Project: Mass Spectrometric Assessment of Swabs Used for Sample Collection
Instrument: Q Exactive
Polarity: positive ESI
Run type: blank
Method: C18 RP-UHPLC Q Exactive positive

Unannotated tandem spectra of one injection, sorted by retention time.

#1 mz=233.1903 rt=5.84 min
mz: 57.0703; i: 1
mz: 62.0086; i: 1
mz: 84.9600; i: 15
mz: 102.9705; i: 2
mz: 187.8823; i: 2
mz: 196.1550; i: 2
mz: 210.9507; i: 6
mz: 217.1592; i: 12
mz: 228.9589; i: 2
mz: 233.1903; i: 100

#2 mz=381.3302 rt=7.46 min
mz: 69.9480; i: 3
mz: 125.0462; i: 3
mz: 129.0481; i: 14
mz: 145.0426; i: 27
mz: 205.1407; i: 3
mz: 306.9295; i: 4
mz: 308.9430; i: 4
mz: 381.3297; i: 100

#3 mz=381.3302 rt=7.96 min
mz: 61.9625; i: 1
mz: 70.9895; i: 1
mz: 129.0480; i: 21
mz: 131.0273; i: 2
mz: 145.0430; i: 23
mz: 147.0221; i: 2
mz: 160.1387; i: 1
mz: 242.8400; i: 1
mz: 265.1477; i: 1
mz: 285.2396; i: 1
mz: 347.2890; i: 2
mz: 363.3198; i: 7
mz: 364.3200; i: 1
mz: 365.2979; i: 2
mz: 381.3302; i: 100

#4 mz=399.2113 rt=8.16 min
mz: 57.0704; i: 53
mz: 91.8863; i: 5
mz: 139.8313; i: 5
mz: 275.7726; i: 5
mz: 399.2118; i: 100

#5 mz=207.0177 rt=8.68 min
mz: 113.9639; i: 2
mz: 115.9643; i: 100
mz: 116.9725; i: 5
mz: 124.0872; i: 2
mz: 133.9749; i: 37
mz: 156.9913; i: 4
mz: 165.1139; i: 4
mz: 165.9914; i: 6
mz: 184.0019; i: 11

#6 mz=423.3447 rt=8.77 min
mz: 80.8898; i: 3
mz: 80.9482; i: 3
mz: 236.2369; i: 3
mz: 255.1689; i: 3
mz: 333.1335; i: 5
mz: 423.3456; i: 100

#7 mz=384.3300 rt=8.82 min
mz: 92.0528; i: 11
mz: 105.1267; i: 2
mz: 239.8043; i: 3
mz: 352.3765; i: 3
mz: 384.3300; i: 100

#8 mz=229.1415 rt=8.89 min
mz: 75.8926; i: 2
mz: 82.0729; i: 2
mz: 148.0075; i: 2
mz: 148.0873; i: 8
mz: 158.9596; i: 2
mz: 211.1267; i: 22
mz: 229.1415; i: 100

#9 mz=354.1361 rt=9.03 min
mz: 71.0859; i: 5
mz: 72.9376; i: 4
mz: 90.9478; i: 3
mz: 154.9786; i: 3
mz: 156.9949; i: 52
mz: 172.9894; i: 5
mz: 175.0053; i: 70
mz: 191.0003; i: 3
mz: 191.8526; i: 3
mz: 198.0213; i: 5
mz: 217.9989; i: 13
mz: 218.9953; i: 100
mz: 237.0063; i: 16
mz: 242.0116; i: 13
mz: 308.9006; i: 13
mz: 309.9033; i: 3
mz: 312.3273; i: 4
mz: 331.1213; i: 19

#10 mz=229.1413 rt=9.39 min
mz: 76.0062; i: 2
mz: 117.0600; i: 2
mz: 148.0873; i: 2
mz: 211.1263; i: 10
mz: 229.1413; i: 100
